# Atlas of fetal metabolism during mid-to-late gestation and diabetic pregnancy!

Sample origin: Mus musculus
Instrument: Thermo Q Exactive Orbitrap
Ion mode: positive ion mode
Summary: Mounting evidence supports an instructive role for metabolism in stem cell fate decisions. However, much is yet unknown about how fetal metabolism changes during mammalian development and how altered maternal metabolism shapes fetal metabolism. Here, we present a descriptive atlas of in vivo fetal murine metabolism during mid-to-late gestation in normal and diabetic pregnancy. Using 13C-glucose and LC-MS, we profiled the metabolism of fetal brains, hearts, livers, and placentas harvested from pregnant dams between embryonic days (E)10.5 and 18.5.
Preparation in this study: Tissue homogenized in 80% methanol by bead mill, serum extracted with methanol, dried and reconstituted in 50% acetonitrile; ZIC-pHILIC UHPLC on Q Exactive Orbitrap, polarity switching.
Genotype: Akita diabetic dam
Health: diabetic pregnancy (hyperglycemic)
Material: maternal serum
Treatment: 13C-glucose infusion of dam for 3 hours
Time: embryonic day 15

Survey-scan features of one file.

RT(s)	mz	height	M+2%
121	260.1845	1.7e5	-
124	302.2442	3.2e5	-
124	401.3360	2.6e5	-
124	385.3410	1.7e5	-
124	311.3044	1.7e5	-
127	327.3356	3.4e5	-
127	280.2274	2.5e5	-
127	383.3252	2.3e5	-
127	395.3617	2.2e5	-
127	313.3201	1.7e5	-
127	172.1156	1.4e5	-
127	119.0701	1.4e5	-
130	192.0684	2.9e5	-
130	144.1015	2.6e5	-
130	79.0216	1.6e5	-
130	152.1065	1.1e5	-
130	229.2349	8.6e4	-
133	469.3984	8.2e4	-
136	251.0476	2.8e5	-
136	509.2772	2.2e5	-
136	174.0545	2.2e5	-
136	251.1018	1.6e5	-
136	175.0894	1.3e5	-
136	672.3399	9.6e4	-
136	245.1354	9.1e4	-
139	100.0758	2.8e5	-
139	198.0827	1.6e5	-
139	532.3532	1.3e5	-
139	203.1658	1.1e5	-
142	139.0750	8.8e4	-
145	218.1744	2.4e5	-
145	175.0860	1.6e5	-
145	340.2946	8.6e4	-
148	282.2988	1.5e5	-
148	280.2831	1.5e5	-
148	132.1016	1.5e5	-
148	200.1520	1.5e5	-
148	86.0604	1.4e5	-
148	784.5789	6.2e4	-
150	280.3898	2.6e5	-
150	127.0500	7.8e4	-
150	280.2373	7.7e4	-
150	281.1415	6.8e4	-
150	467.1768	6.6e4	-
150	432.2364	6.1e4	-
154	280.3837	2.5e5	-
154	282.4009	2.4e5	-
154	342.3102	1.7e5	-
154	404.3257	1.3e5	-
157	154.0970	9.9e4	-
157	124.0966	9.2e4	-
157	136.0390	9.2e4	-
157	123.0697	8.7e4	-
157	248.1679	7.2e4	-
157	441.1501	6.2e4	-
160	247.1067	2.8e5	-
160	154.0494	1.5e5	-
160	150.0579	1.3e5	-
160	162.0578	1.2e5	-
160	191.1636	9.7e4	-
160	402.2107	8.2e4	-
160	152.0702	7.2e4	-
160	198.0754	5.7e4	-
160	278.1591	4.8e4	-
163	159.1123	1.3e5	-
163	123.0404	7.8e4	-
163	190.0493	5.9e4	-
163	237.1325	5.3e4	-
163	148.0963	5.1e4	-
166	180.0649	2.0e5	-
166	158.0807	2.0e5	-
166	210.1094	1.6e5	-
166	609.3431	1.5e5	-
166	234.1328	1.0e5	-
166	176.0371	5.9e4	-
166	182.1171	4.1e4	-
169	262.0231	2.8e5	-
169	146.0807	1.9e5	-
169	190.0859	1.2e5	-
169	291.1903	9.3e4	-
169	124.1119	7.4e4	-
169	243.0968	6.6e4	-
169	244.9967	6.6e4	-
169	157.1331	5.1e4	-
172	190.1068	3.4e5	-
172	282.4065	2.3e5	-
172	192.1516	1.9e5	-
172	231.1332	9.1e4	-
172	146.0266	8.8e4	-
172	433.3294	6.9e4	-
172	282.3400	6.3e4	-
172	434.3353	6.3e4	-
172	130.0648	4.6e4	-
172	153.0447	4.4e4	-
175	200.1391	1.9e5	-
175	188.0913	1.9e5	-
175	178.0528	1.0e5	-
175	210.1341	7.8e4	-
175	220.1358	5.7e4	-
175	212.1024	5.6e4	-
175	295.3098	4.8e4	-
175	425.1552	4.5e4	-
178	271.0738	2.9e5	-
178	380.0854	1.8e5	-
178	233.0913	1.6e5	-
178	160.1076	1.5e5	-
178	280.2071	9.1e4	-
178	128.0704	4.8e4	-
178	308.1690	4.4e4	-
178	288.1794	3.9e4	-
178	245.1488	2.9e4	-
181	168.0651	2.4e5	-
181	142.0859	1.6e5	-
181	139.0498	1.1e5	-
181	282.2312	1.0e5	-
181	280.2163	8.4e4	-
181	400.2426	8.1e4	-
181	169.0603	7.3e4	-
181	109.0318	5.8e4	-
181	113.0346	5.6e4	-
181	172.1690	4.1e4	-
184	282.2229	1.2e5	-
184	169.1218	3.0e4	-
187	286.1022	1.4e5	-
187	168.1015	1.4e5	-
187	283.1027	4.8e4	-
187	144.9818	4.8e4	-
187	378.0698	4.4e4	-
187	150.0546	3.7e4	-
187	209.1013	2.9e4	-
190	116.0706	9.2e4	-
190	134.0808	6.0e4	-
190	151.0610	5.6e4	-
190	233.1571	5.1e4	-
190	212.0834	4.7e4	-
190	113.0709	3.2e4	-
190	154.0438	2.7e4	-
190	220.1901	2.6e4	-
194	221.0146	5.1e4	-
194	207.0762	4.9e4	-
194	170.0807	4.6e4	-
194	154.0605	4.6e4	-
194	229.0811	4.0e4	-
194	215.1383	2.7e4	-
197	192.0649	5.2e4	-
197	201.1118	2.0e4	-
200	219.0177	1.4e5	-
200	228.0622	5.2e4	-
200	244.0363	3.0e4	-
203	234.1499	5.5e4	-
203	228.2678	4.0e4	-
203	237.1226	3.8e4	-
203	180.1014	2.7e4	-
203	238.1276	1.8e4	-
203	173.0805	1.8e4	-
203	182.0809	1.6e4	-
206	223.1070	1.9e5	-
206	224.0910	1.4e5	-
206	248.0692	4.5e4	-
206	156.0416	3.9e4	-
206	240.9995	3.1e4	-
206	251.1019	2.5e4	-
206	174.0546	2.4e4	-
206	659.3788	1.7e4	-
209	217.1176	9.7e4	-
209	256.1646	9.6e4	-
209	309.1433	6.7e4	-
209	261.0278	6.4e4	-
209	253.2630	6.0e4	-
209	151.0862	5.2e4	-
209	160.0753	4.2e4	-
209	220.1530	3.2e4	-
209	255.1218	2.2e4	-
209	229.1174	2.0e4	-
209	189.1481	1.9e4	-
209	220.1084	1.8e4	-
209	365.2056	1.8e4	-
209	262.1925	1.7e4	-
209	226.1066	1.5e4	-
209	153.1270	1.4e4	-
212	242.0991	2.2e5	-
212	200.0912	6.1e4	-
212	257.9798	4.9e4	-
212	257.1122	2.9e4	-
212	268.1031	2.8e4	-
212	218.1016	2.2e4	-
212	220.1062	2.0e4	-
212	246.1137	1.9e4	-
212	304.2471	1.6e4	-
212	122.0269	1.5e4	-
212	231.0430	1.5e4	-
215	134.0268	3.5e5	-
215	176.0912	6.2e4	-
215	212.0127	6.1e4	-
215	245.0261	5.7e4	-
215	145.0967	4.9e4	-
215	313.1744	4.6e4	-
215	165.1130	2.7e4	-
215	236.1120	2.1e4	-
215	391.9593	1.9e4	-
219	202.1067	1.4e5	-
219	258.1076	8.3e4	-
219	276.1948	7.2e4	-
219	240.0705	4.7e4	-
219	184.0963	4.1e4	-
219	323.1800	3.8e4	-
219	220.0816	2.7e4	-
219	195.0736	2.2e4	-
219	139.0421	2.1e4	-
219	162.0545	2.1e4	-
219	258.0729	2.0e4	-
219	332.1844	1.7e4	-
219	313.9823	1.7e4	-
222	328.1377	1.1e5	-
222	124.0392	8.5e4	-
222	213.0517	7.0e4	-
222	180.0860	5.3e4	-
222	342.2010	3.2e4	-
222	371.1582	2.7e4	-
222	177.0733	2.6e4	-
222	156.0650	2.0e4	-
222	143.0700	1.5e4	-
225	210.1331	7.8e4	-
225	384.1783	5.8e4	-
225	253.1375	5.0e4	-
225	383.2160	4.0e4	-
225	114.0616	4.0e4	-
225	114.0695	3.3e4	-
225	293.2575	3.1e4	-
225	267.0079	2.4e4	-
225	220.2035	2.3e4	-
225	600.3535	2.0e4	-
225	165.0755	1.7e4	-
225	194.1018	1.3e4	-
228	256.1477	1.8e5	-
228	257.2214	1.3e5	-
228	114.0533	8.8e4	-
228	242.1127	7.9e4	-
228	126.0660	4.3e4	-
228	90.0553	3.8e4	-
228	245.0947	3.5e4	-
228	255.1434	3.1e4	-
228	212.0732	2.8e4	-
228	333.1757	2.7e4	-
228	334.1577	2.1e4	-
228	183.0761	2.0e4	-
228	164.1279	1.7e4	-
228	395.3365	1.4e4	-
231	166.0724	2.2e5	-
231	199.1561	1.4e5	-
231	241.1538	1.0e5	-
231	215.1020	3.9e4	-
231	136.0615	3.8e4	-
231	186.0755	3.6e4	-
231	182.1018	3.3e4	-
231	168.0319	3.2e4	-
231	385.1953	3.2e4	-
231	271.0921	2.4e4	-
231	252.1432	2.2e4	-
231	114.0733	2.2e4	-
231	212.0778	1.8e4	-
231	434.0371	1.8e4	-
231	160.0600	1.4e4	-
234	176.0701	2.4e5	-
234	166.0276	1.1e5	-
234	171.0759	8.3e4	-
234	114.0331	7.0e4	-
234	212.0104	5.3e4	-
234	125.0707	5.2e4	-
234	179.0908	3.8e4	-
234	461.2147	2.5e4	-
234	209.1207	2.5e4	-
234	171.1373	2.4e4	-
234	113.0597	2.3e4	-
234	234.1693	1.9e4	-
234	416.0263	1.5e4	-
234	125.0595	1.4e4	-
238	166.1063	1.6e5	-
238	325.1526	1.1e5	-
238	237.0862	1.0e5	-
238	114.0985	9.0e4	-
238	115.0632	8.9e4	-
238	212.0839	8.0e4	-
238	166.0558	5.5e4	-
238	136.0478	5.1e4	-
238	166.1000	4.2e4	-
238	158.0957	4.0e4	-
238	138.0546	3.2e4	-
238	175.1073	3.1e4	-
238	115.0865	3.0e4	-
238	114.0494	2.6e4	-
238	353.2060	2.4e4	-
238	158.1697	2.4e4	-
238	338.1694	2.4e4	-
238	324.1274	2.4e4	-
238	191.0810	2.2e4	-
238	158.1104	2.1e4	-
238	401.2461	2.1e4	-
238	207.1123	1.9e4	-
241	377.1725	3.4e5	-
241	148.1328	2.6e5	-
241	166.0726	2.4e5	-
241	229.1539	2.3e5	-
241	166.1429	2.2e5	-
241	166.0616	2.1e5	-
241	192.0683	1.6e5	-
241	166.0784	1.6e5	-
241	331.1637	1.5e5	-
241	200.2366	1.2e5	-
241	181.0522	1.0e5	-
241	226.0814	1.0e5	-
241	212.1755	8.6e4	-
241	212.0600	8.6e4	-
241	276.1431	7.9e4	-
241	652.3738	6.8e4	-
241	212.0859	6.3e4	-
241	212.1044	6.1e4	-
241	227.1239	5.7e4	-
241	300.1194	5.7e4	-
241	166.0971	4.5e4	-
241	192.1049	3.4e4	-
241	120.1154	2.8e4	-
241	336.1907	2.7e4	-
241	212.1356	2.7e4	-
241	346.1304	2.5e4	-
241	472.1794	2.4e4	-
241	297.1633	2.4e4	-
241	198.0791	2.2e4	-
241	196.1174	2.2e4	-
241	447.3566	2.1e4	-
241	150.0758	2.0e4	-
241	258.1328	2.0e4	-
241	170.0919	1.8e4	-
241	269.1484	1.7e4	-
241	161.1282	1.6e4	-
241	137.1321	1.6e4	-
241	180.0320	1.6e4	-
244	160.0964	2.5e5	-
244	300.1734	1.1e5	-
244	212.1269	1.0e5	-
244	114.0788	9.7e4	-
244	210.0495	9.0e4	-
244	404.2165	8.2e4	-
244	167.0830	8.1e4	-
244	114.0343	7.8e4	-
244	185.0567	7.6e4	-
244	103.0544	6.8e4	-
244	149.0593	6.6e4	-
244	149.0804	6.3e4	-
244	241.1061	4.9e4	-
244	114.0620	4.6e4	-
244	131.0489	4.2e4	-
244	243.2059	3.7e4	-
244	361.1378	3.4e4	-
244	244.0625	3.2e4	-
244	184.1173	2.7e4	-
244	91.0538	2.0e4	-
244	231.1025	2.0e4	-
244	77.0383	1.8e4	-
244	152.0372	1.8e4	-
244	181.0855	1.8e4	-
244	133.0791	1.7e4	-
244	107.0491	1.7e4	-
244	297.1433	1.7e4	-
244	372.2417	1.6e4	-
247	162.0756	3.1e5	-
247	114.0551	2.6e5	-
247	166.0297	2.4e5	-
247	258.0800	1.7e5	-
247	166.0931	1.5e5	-
247	302.1586	1.3e5	-
247	166.1405	1.3e5	-
247	208.1173	1.3e5	-
247	266.1394	1.3e5	-
247	252.1239	1.1e5	-
247	188.0674	1.1e5	-
247	212.0135	8.0e4	-
247	166.1144	7.0e4	-
247	137.0379	5.8e4	-
247	406.1316	5.7e4	-
247	173.0664	5.3e4	-
247	137.0970	4.9e4	-
247	526.2167	4.6e4	-
247	174.0756	4.3e4	-
247	257.0840	3.6e4	-
247	338.1446	3.1e4	-
247	214.1372	3.1e4	-
247	120.0460	3.1e4	-
247	208.0633	3.0e4	-
247	265.1434	2.9e4	-
247	299.1695	2.9e4	-
247	158.0643	2.8e4	-
247	402.1387	2.7e4	-
247	350.1344	2.3e4	-
247	282.1425	2.1e4	-
247	413.1220	2.1e4	-
247	207.0388	2.1e4	-
247	327.1536	1.7e4	-
247	259.0678	1.7e4	-
247	350.1195	1.4e4	-
